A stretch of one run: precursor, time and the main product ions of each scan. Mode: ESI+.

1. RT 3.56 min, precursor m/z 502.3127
mz,intensity
119.0852,30
121.0271,100
128.9505,48
137.8366,36
152.8100,31
224.1740,37
266.9057,31
316.8831,33
353.2780,34
360.9884,31
361.2736,55
395.2299,26
395.7149,33
397.2005,28
403.8375,34
406.9412,50
485.1147,47

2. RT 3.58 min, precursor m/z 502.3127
mz,intensity
221.2200,5
281.1566,25
341.1565,11
359.3008,4
361.2270,69
366.9744,7
404.2899,8
407.4755,4
415.1797,21
416.7305,4
417.7756,7
441.1352,5
442.0052,5
457.1081,9
458.3038,18
459.2405,14
465.7380,9
466.4161,4
467.2576,9
472.2455,7
480.0190,10
480.8018,5
484.1567,95
485.2964,100
486.5310,7
488.0646,7
492.9666,42
493.9107,18

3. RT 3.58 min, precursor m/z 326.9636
mz,intensity
95.0850,1
98.9835,33
109.1002,1
133.0847,1
153.0687,2
174.9908,3
228.0899,1
229.0994,1
233.0346,4
251.0445,2
267.9913,1
268.9763,2
269.9785,1
285.0071,3
286.0064,1
308.0600,5
309.0620,1
311.9369,2
314.0006,1
326.9616,100

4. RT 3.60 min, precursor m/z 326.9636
mz,intensity
111.0461,1
133.0247,4
175.0104,7
177.1629,2
199.1236,2
227.1744,1
239.2007,2
250.9320,100
251.7783,2
253.2139,2
265.2453,1
267.1638,2
271.2003,1
281.1902,2
283.1223,1
291.2800,2
296.9939,2
308.1925,6
309.1350,16
310.1177,3
318.1992,1

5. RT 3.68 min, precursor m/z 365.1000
mz,intensity
158.9815,2
184.9895,28
192.1594,2
195.0603,3
202.9669,30
227.0094,3
236.0841,3
237.0270,3
239.1884,2
249.2002,10
251.0466,6
266.9077,3
280.0769,3
282.6906,3
305.1247,3
309.1267,8
311.2472,3
312.3768,2
319.2207,2
321.1289,6
323.1111,4
328.9620,44
347.0070,100
348.0160,17
351.1047,5
355.8053,5
356.7321,4
359.2693,7

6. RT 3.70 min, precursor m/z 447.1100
mz,intensity
91.0565,13
128.9523,78
149.0216,11
149.0436,37
151.0395,8
156.9466,6
167.0537,9
174.9366,19
236.1467,5
257.9682,6
320.1672,6
326.9812,12
330.8928,6
340.8806,21
341.0135,9
343.0129,46
359.0255,14
360.0251,13
361.0232,100
406.9446,7

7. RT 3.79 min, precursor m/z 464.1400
mz,intensity
128.9523,100
170.8709,10
173.8274,10
190.9793,9
212.7830,9
227.8183,11
320.8694,15
404.8450,11
404.9377,43
440.0401,9
446.0062,19

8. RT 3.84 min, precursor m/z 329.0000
mz,intensity
96.9946,4
97.1022,1
98.9834,100
128.1724,1
128.9525,6
147.0463,2
149.0616,2
151.0716,5
158.9623,1
174.9907,16
176.9874,7
186.9104,9
187.1110,2
224.9175,1
234.0370,2
246.9426,1
268.9762,6
269.9761,2
274.7023,1
310.0371,5
311.0395,2
311.2387,1

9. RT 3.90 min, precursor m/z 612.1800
mz,intensity
91.0568,6
149.0434,16
167.0526,5
221.0825,31
222.0843,9
223.0781,13
239.0934,16
241.0902,8
281.0489,14
282.0497,7
283.0468,12
285.0073,37
286.0071,10
287.0039,24
299.0598,21
300.0602,6
301.0569,13
340.8733,4
344.9703,4
346.9698,4
355.0667,60
356.0675,38
357.0644,100
402.9798,12
415.0276,4
417.0330,8
418.9956,4
420.9890,10

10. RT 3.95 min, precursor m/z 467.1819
mz,intensity
229.1503,4
305.9559,3
331.0464,4
349.3337,3
355.1115,3
377.2321,6
383.3206,4
389.1313,3
395.1691,7
407.2373,5
411.4702,4
414.3584,5
419.0277,7
421.4973,6
423.2426,12
424.4113,3
425.2491,2
431.1938,7
432.1590,4
435.7550,3
437.2663,7
439.4120,6
444.9865,8
449.1870,92
450.1938,22
455.9330,3
458.7401,100
459.3584,5

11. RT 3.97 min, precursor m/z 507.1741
mz,intensity
177.1762,5
221.1259,6
240.9832,5
259.1822,4
284.0037,4
370.8983,17
372.0064,5
391.9751,3
402.2556,4
409.3347,7
431.1212,3
444.3105,4
447.2444,13
449.7344,4
459.2399,17
463.3585,10
464.3848,4
472.1926,6
476.5291,7
477.1315,100
477.7476,7
485.4822,8
488.3165,5
489.3173,69
490.2713,22
491.2057,5
498.4905,22
499.1605,5

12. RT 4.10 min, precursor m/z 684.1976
mz,intensity
91.0570,8
149.0438,33
167.0542,10
172.1838,3
196.2059,3
201.1501,3
221.0828,32
223.0645,4
225.0411,33
239.0930,17
281.0497,10
285.0076,32
299.0597,14
300.1184,3
321.0419,2
324.9825,5
341.0148,43
342.9926,7
355.0663,22
357.6779,3
359.0253,100
369.0093,3
400.9816,7
418.9918,5
545.2582,3
563.6218,3
614.2339,3
678.6273,3

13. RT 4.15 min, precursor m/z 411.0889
mz,intensity
213.1798,12
219.1940,6
225.8703,8
261.1528,6
267.3077,8
274.9184,68
295.1037,7
318.9949,13
330.8589,9
336.2841,6
339.0844,11
349.2208,5
351.1776,8
365.1436,9
367.2368,28
368.2994,5
369.2282,58
370.1651,6
375.1978,11
379.1352,8
381.2221,12
383.2233,10
389.4607,12
392.2462,6
393.3043,100
394.1983,25
401.9567,19
402.6998,33

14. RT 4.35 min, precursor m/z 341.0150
mz,intensity
89.1269,10
103.1049,12
133.0387,31
147.0529,8
163.1015,9
177.0588,34
179.0923,7
191.0986,10
195.0981,6
221.2413,14
235.1060,29
239.2676,11
253.2245,8
265.2162,11
267.2953,8
279.2054,10
281.2127,10
283.1972,19
285.2797,7
297.2381,8
305.1582,10
322.2097,45
323.1800,100
324.2016,16
325.0315,16
325.9532,19
327.0349,7
331.3940,25

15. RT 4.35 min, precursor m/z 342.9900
mz,intensity
91.0568,54
122.8754,14
151.0715,30
205.1298,11
231.2144,14
240.2295,49
274.9425,10
297.2036,11
313.0019,74
325.0376,49
325.0956,38
325.2169,83
325.9845,100
326.9572,82
326.9880,68

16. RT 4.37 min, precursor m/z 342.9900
mz,intensity
133.0346,2
137.1294,2
148.1412,3
198.8464,3
211.1065,2
228.2346,3
231.1017,6
239.2830,2
240.2359,21
243.0959,20
245.2899,2
267.1400,2
268.0295,2
282.0605,4
283.1393,4
296.2397,2
297.1821,4
298.3414,3
299.2986,4
307.3313,8
308.1338,2
313.0735,26
315.2267,2
324.2071,15
325.2205,83
326.1310,24
326.9349,100
328.0221,5

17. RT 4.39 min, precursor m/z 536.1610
mz,intensity
91.0568,2
149.0436,46
167.0541,14
221.0826,10
223.0618,10
225.0410,3
239.0928,5
281.0490,65
283.0282,1
299.0593,100
326.9632,4
341.0150,8
344.9733,25
355.0671,2
359.0256,15
415.0330,34
503.0999,1
520.9133,2

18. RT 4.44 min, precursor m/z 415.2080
mz,intensity
91.1225,2
97.0963,1
117.0752,1
119.0241,100
126.9841,6
132.9989,7
145.0746,1
150.9900,3
177.1099,3
217.1464,1
227.1671,1
247.0711,2
259.0881,1
265.1580,2
277.0593,8
279.0493,4
280.0793,2
295.0694,28
297.1077,1
300.9518,1
309.2414,2
327.1107,4
371.1826,1
387.2919,1
397.2065,14
398.2498,6
406.4547,8
407.2582,1

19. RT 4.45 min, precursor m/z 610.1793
mz,intensity
91.0567,13
105.9245,1
137.9822,1
147.0638,1
149.0435,36
167.0542,9
216.8761,1
221.0824,51
225.0404,6
239.0926,23
266.9963,5
268.9762,6
281.0486,29
283.0261,1
284.0245,1
285.0073,100
299.0592,39
326.9601,2
339.0345,3
341.0132,2
344.9737,13
355.0667,78
359.0273,2
399.0002,2
400.9810,23
415.0331,5
418.9909,14
501.8912,1

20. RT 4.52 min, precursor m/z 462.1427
mz,intensity
239.1483,2
318.2854,1
325.9974,2
345.1956,2
389.3151,1
401.1327,2
403.2002,5
404.1391,1
409.3015,2
416.3066,2
426.0686,1
427.1889,2
432.4272,3
434.1078,1
439.4977,2
444.1035,21
445.0983,100
452.5419,4
453.5019,8
454.2869,1

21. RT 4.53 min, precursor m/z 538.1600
mz,intensity
149.0436,65
150.0427,9
151.0402,21
167.0541,22
169.0505,7
221.0823,10
223.0624,10
225.0567,6
281.0488,52
282.0491,28
283.0462,54
299.0592,77
300.0597,38
301.0565,100
343.0137,12
344.9736,11
345.9730,8
346.9707,33
359.0243,6
360.0260,6
361.0231,18
415.0325,9
416.0318,10
417.0312,58
460.9474,12
520.0208,6
521.9144,19
522.9129,14

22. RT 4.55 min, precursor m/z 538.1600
mz,intensity
281.1088,8
282.0356,4
283.0163,12
339.3022,1
353.2913,2
433.2717,1
504.2485,1
505.1399,33
520.1476,13
521.1443,100
522.1719,1
523.0038,1
529.2631,3

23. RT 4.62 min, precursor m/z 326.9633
mz,intensity
89.0605,19
133.0396,63
133.8377,4
147.0645,1
170.1482,1
175.0526,4
177.0659,32
206.1379,1
221.0847,44
222.0454,5
239.1314,13
250.9340,58
251.8503,1
253.1713,2
265.1255,6
267.2452,2
268.2648,3
269.1898,2
281.1762,2
283.1312,12
291.0555,3
297.0673,1
308.2053,6
309.1581,100
310.1200,16
317.9984,6
318.7547,2
326.9598,5

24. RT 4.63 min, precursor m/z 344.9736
mz,intensity
108.0436,100
109.0997,3
111.0422,3
118.0849,4
151.0700,5
153.0853,3
170.0583,2
202.1609,3
207.1336,4
239.0797,5
253.0581,4
265.1316,3
268.9760,76
270.9553,19
293.0132,5
294.9919,7
301.0516,3
305.0900,2
310.0384,49
311.0241,3
315.3030,3
317.0868,6
328.0476,79

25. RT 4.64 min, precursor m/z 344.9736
mz,intensity
108.0698,5
154.9231,1
179.0459,2
196.0118,1
207.1767,2
232.1285,1
233.2201,1
239.1067,2
248.0898,1
249.2950,1
258.0308,2
275.3287,1
282.2449,1
284.1773,3
288.1651,1
300.2649,2
302.0934,4
311.0969,2
314.1503,1
318.2048,2
327.2238,16
328.0665,100
329.1440,14
330.1379,4
338.0068,3

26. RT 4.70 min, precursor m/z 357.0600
mz,intensity
91.0568,9
108.0438,13
109.0470,4
133.0849,3
167.0494,3
169.9481,3
187.9113,3
197.8635,3
226.0324,2
268.9932,4
270.9733,5
285.0069,23
286.0081,15
287.0043,100
288.9352,3
345.2208,3
357.0639,87

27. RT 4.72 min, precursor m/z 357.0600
mz,intensity
115.0725,11
229.2287,5
245.0935,19
254.1178,5
263.1754,5
265.2689,6
267.0266,25
268.0698,14
269.0188,36
285.8802,6
287.1730,6
295.1183,5
296.1567,6
297.2639,5
300.2679,5
312.3195,8
313.0978,7
314.2082,5
321.3337,10
322.1274,11
327.1556,11
329.2302,6
334.3545,8
338.1715,10
339.2564,100
340.2485,38
341.1520,8
342.2817,5

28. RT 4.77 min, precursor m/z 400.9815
mz,intensity
201.0410,17
227.1242,6
257.1851,4
283.2579,6
284.2465,4
295.1102,4
299.2184,14
300.1341,23
301.1089,17
302.8326,9
311.3341,10
323.0389,5
327.0250,7
329.1675,14
340.1866,4
341.1767,19
345.1414,5
355.2717,11
357.1723,12
365.3177,10
366.2425,6
371.1307,45
373.0384,12
382.3359,17
383.2011,100
384.1823,50
385.9413,26
396.9132,10

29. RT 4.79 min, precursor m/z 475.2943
mz,intensity
238.0497,1
363.1420,8
377.2819,1
403.1629,1
415.2902,3
416.3255,2
419.2079,100
431.2516,1
433.4128,1
439.2567,1
445.2457,6
449.0063,1
457.2900,23
458.3017,12
466.1092,6
466.7717,4
467.3726,1

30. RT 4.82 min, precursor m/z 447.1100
mz,intensity
174.8573,5
289.1015,1
307.0652,2
343.1102,3
372.3001,1
387.1623,2
403.2217,2
411.1829,2
412.2169,1
415.8595,1
417.1968,9
419.1432,2
428.2099,4
429.2072,22
430.2061,15
431.0690,100
432.3655,1
438.1739,4
438.9693,2

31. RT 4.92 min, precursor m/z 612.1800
mz,intensity
91.0567,6
149.0437,19
167.0542,7
221.0823,29
222.0829,10
223.0790,12
239.0926,14
241.0891,6
281.0489,12
282.0491,5
283.0468,7
285.0070,30
286.0074,14
287.0045,26
299.0598,17
300.0618,7
301.0560,12
306.8493,6
344.9797,4
346.9725,6
355.0663,59
356.0670,35
357.0642,100
400.9823,4
401.9823,4
402.9787,12
417.0310,14
420.9903,10

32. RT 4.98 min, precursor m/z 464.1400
mz,intensity
109.9196,12
164.9200,16
180.8927,48
183.8174,12
203.9440,13
301.6896,15
322.8235,63
404.9381,100

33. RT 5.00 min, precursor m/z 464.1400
mz,intensity
184.1032,4
197.1192,2
204.1402,5
328.1867,3
366.2102,3
367.2738,6
398.2174,3
402.3221,3
403.4512,4
404.1439,12
404.8996,8
407.0559,3
418.1369,2
419.1404,3
420.2201,5
422.2986,5
428.4045,6
429.2766,11
433.1701,2
434.2735,10
436.2734,4
446.0368,74
447.1196,100
449.6812,2
453.1732,13
455.4803,18
456.1747,4
458.4580,10

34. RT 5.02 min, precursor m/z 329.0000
mz,intensity
99.0817,2
133.1538,3
134.0941,1
151.0701,3
175.0305,10
176.9726,6
178.0177,2
187.1966,2
215.1404,3
215.9478,1
229.1691,3
240.1098,3
241.2233,2
250.9354,59
252.9543,100
255.2769,5
269.1756,1
273.2322,2
281.2633,2
283.1293,1
287.1430,2
293.2837,3
301.2439,3
310.1534,7
311.1893,52
312.1303,15
312.9113,1
319.8549,2

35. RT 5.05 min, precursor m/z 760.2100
mz,intensity
183.9938,99
281.0142,67
282.0298,45
283.0311,45
355.1990,12
371.1133,10
415.1290,7
429.1156,33
430.1539,18
431.1165,42
503.2019,39
504.2997,22
505.1130,100
575.5438,16
606.5236,39
657.6913,7
660.7608,12
662.4757,15
673.4547,13
675.6783,7
700.0117,7
716.5704,8
725.4585,9
741.5587,9
742.4491,35
743.3117,38
750.7504,18
751.9406,9

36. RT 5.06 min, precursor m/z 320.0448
mz,intensity
105.8549,24
147.8119,26
151.0702,35
170.0788,100
208.8239,26
221.1497,39
244.8600,28
268.9764,70
285.0075,77
302.0758,95

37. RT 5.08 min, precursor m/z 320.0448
mz,intensity
115.0476,5
122.1308,6
126.0482,3
170.0456,10
192.1053,3
208.9639,4
213.1316,3
214.0436,3
232.0696,4
245.1613,4
246.2089,3
248.0261,4
249.1720,6
257.9177,4
259.1873,3
260.2576,3
264.1595,3
273.2522,5
274.1895,7
276.1386,4
277.2755,7
284.2303,3
285.0583,21
292.2095,11
301.3457,22
302.1070,64
303.0426,100
304.0680,5

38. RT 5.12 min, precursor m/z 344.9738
mz,intensity
133.0840,2
145.0290,2
151.0360,2
233.2194,3
238.2439,2
239.1414,2
244.2079,2
244.9388,2
257.9047,3
283.2219,2
285.2365,4
288.9773,2
297.1295,2
299.0569,2
300.1503,3
302.9219,8
303.9474,6
309.2224,2
313.3373,3
315.0419,2
317.3470,4
318.0203,8
326.1085,17
327.0930,100
328.1559,68
328.9965,16
330.3372,2
336.0609,7

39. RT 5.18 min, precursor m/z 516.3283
mz,intensity
205.9552,2
207.9506,3
245.8797,3
263.8905,22
281.9008,20
304.8815,9
328.8812,3
339.8658,4
357.8763,39
362.8689,5
375.8864,100
380.8795,14
393.8969,13
397.8675,2
398.8664,13
399.8519,12
417.8630,3
422.8670,5
451.8622,3
456.8545,2
469.8726,14
474.8648,8
475.8287,2
487.8828,3
492.8302,2
492.8891,1
493.8387,13
511.8502,2

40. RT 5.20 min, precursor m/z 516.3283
mz,intensity
401.9216,1
455.8219,14
473.8338,5
474.8704,100
475.8074,14
492.8120,15
493.8324,2
497.9510,1
498.8538,8
499.8205,6

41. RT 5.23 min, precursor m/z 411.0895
mz,intensity
91.9634,13
124.0340,8
129.0070,10
133.0637,29
151.0703,10
158.9618,22
165.0239,11
187.9454,12
205.9556,68
210.1442,8
219.1766,8
239.7922,10
258.8909,8
265.7608,9
293.9333,33
296.9948,28
315.0059,26
317.8568,100
327.0750,58
335.8661,13
369.1220,16
386.1616,8
394.0800,25
394.8152,15

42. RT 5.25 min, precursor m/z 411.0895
mz,intensity
261.0798,5
275.0621,7
296.9958,78
297.9642,7
299.1645,6
311.1748,7
316.9811,17
318.0493,9
323.2457,9
335.1357,11
337.1252,4
339.1267,7
340.8966,5
351.1341,15
353.0118,9
365.1735,9
366.3216,5
367.3340,6
369.1242,30
369.9478,59
375.2924,5
381.1367,15
383.2016,8
388.4133,15
393.1086,100
393.9236,64
394.8598,11
401.6533,6

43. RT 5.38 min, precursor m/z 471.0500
mz,intensity
136.9530,9
144.9581,11
162.9689,8
164.9840,7
174.9683,61
183.0102,6
186.9684,13
192.9788,28
204.9789,8
211.0042,32
222.9890,74
237.0199,16
240.9993,81
242.9947,6
253.0146,8
265.0147,16
267.0300,21
279.0297,13
295.0236,10
296.0326,18
297.0404,11
307.0247,7
325.0351,15
336.9809,100
337.0350,16
339.0499,11
355.0438,20
357.0613,46

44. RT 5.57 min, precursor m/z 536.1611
mz,intensity
91.0566,1
114.9613,1
149.0435,41
167.0540,12
221.0824,10
223.0617,9
225.0413,3
239.0930,5
281.0488,64
283.0276,2
297.0821,1
299.0592,100
324.8835,4
326.9637,3
341.0148,8
344.9732,23
355.0667,2
359.0254,15
376.8864,1
377.8417,1
395.8544,8
413.8652,1
415.0326,34
418.8707,3
489.8396,2
503.1033,1
520.9131,3

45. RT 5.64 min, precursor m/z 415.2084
mz,intensity
91.0411,3
117.1318,2
119.0122,100
126.9831,8
132.9697,5
151.0546,2
227.1521,2
247.0928,2
259.0975,3
277.0788,7
279.1746,4
295.0695,27
300.9874,3
320.9276,2
327.0978,2
355.1782,2
369.1404,1
371.2340,2
374.0641,2
387.3056,1
397.1808,15
398.0662,6
398.8666,2
406.0316,3
406.7439,4

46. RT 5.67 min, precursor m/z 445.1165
mz,intensity
158.8921,11
330.9333,2
340.9943,5
350.9693,4
351.9142,2
403.8543,10
404.8449,2
415.1471,1
421.9435,1
427.0580,9
428.0925,4
429.0597,100

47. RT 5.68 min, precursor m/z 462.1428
mz,intensity
106.0459,7
107.8803,7
119.0842,24
186.1239,7
200.2069,7
205.9572,12
229.9551,10
268.9189,9
272.7880,7
291.9358,90
292.8875,14
309.9473,17
344.8934,8
359.0251,14
362.9057,57
367.9145,13
380.9168,14
385.9215,23
386.8735,38
389.3522,7
401.9810,9
402.9598,100
404.9393,51
420.9682,24
426.9969,19
444.0236,75
453.6852,7

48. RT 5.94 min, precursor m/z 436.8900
mz,intensity
210.9588,1
300.9770,2
302.1181,4
303.0767,2
322.2097,2
323.0663,20
324.8763,10
326.8342,1
342.0476,2
342.8504,100
343.9629,2
360.9632,10
365.0836,2
375.4402,1
391.1931,2
395.7843,8
401.2198,4
402.2052,2
405.4713,1
406.1948,1
407.1491,2
409.1534,2
414.9118,2
418.2314,9
419.0712,29
420.0676,12
427.3611,6
428.3699,8

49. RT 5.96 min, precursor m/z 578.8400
mz,intensity
158.9775,84
353.4317,8
423.4606,4
465.2262,10
466.0121,4
472.3463,7
482.2375,5
485.0317,10
502.3794,7
514.4750,7
517.1073,7
518.6617,10
533.4956,9
535.1168,5
537.9197,8
540.7535,9
543.1721,18
544.3218,9
548.5344,17
549.2442,7
555.6830,6
560.3275,42
561.2397,100
562.1378,46
563.0889,25
566.8871,4
569.4349,14
570.3607,13

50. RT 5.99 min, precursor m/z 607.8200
mz,intensity
493.1512,2
494.0502,4
509.4756,2
513.6909,3
514.8095,2
546.6050,1
547.4045,2
548.1226,2
551.3757,1
561.2773,1
566.9458,2
573.3793,4
576.4503,2
577.6307,3
589.3156,4
590.7572,100
591.4512,16
595.9253,2
598.5276,6
599.3135,1

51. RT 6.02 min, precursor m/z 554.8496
mz,intensity
340.1780,3
413.3340,3
419.1448,4
424.3267,3
439.3206,2
440.2292,4
441.0703,12
460.8566,100
461.7200,6
478.8801,13
483.2173,5
494.9509,9
509.2679,3
510.2278,3
511.2939,6
513.7876,11
518.2267,2
519.3110,6
524.2043,3
525.0804,4
532.1977,4
532.8663,3
534.4083,3
536.4770,17
537.1459,45
538.0798,21
546.0670,11
546.9425,13

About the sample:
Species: Homo sapiens
MS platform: LTQ Orbitrap Velos
Preparation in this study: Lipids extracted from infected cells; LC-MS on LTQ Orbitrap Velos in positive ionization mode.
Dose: MOI 5
Strain: 2B4
Material: cells
Time: 72 h post-infection
Treatment: icSARS-CoV delta ORF6 mutant infection
Method: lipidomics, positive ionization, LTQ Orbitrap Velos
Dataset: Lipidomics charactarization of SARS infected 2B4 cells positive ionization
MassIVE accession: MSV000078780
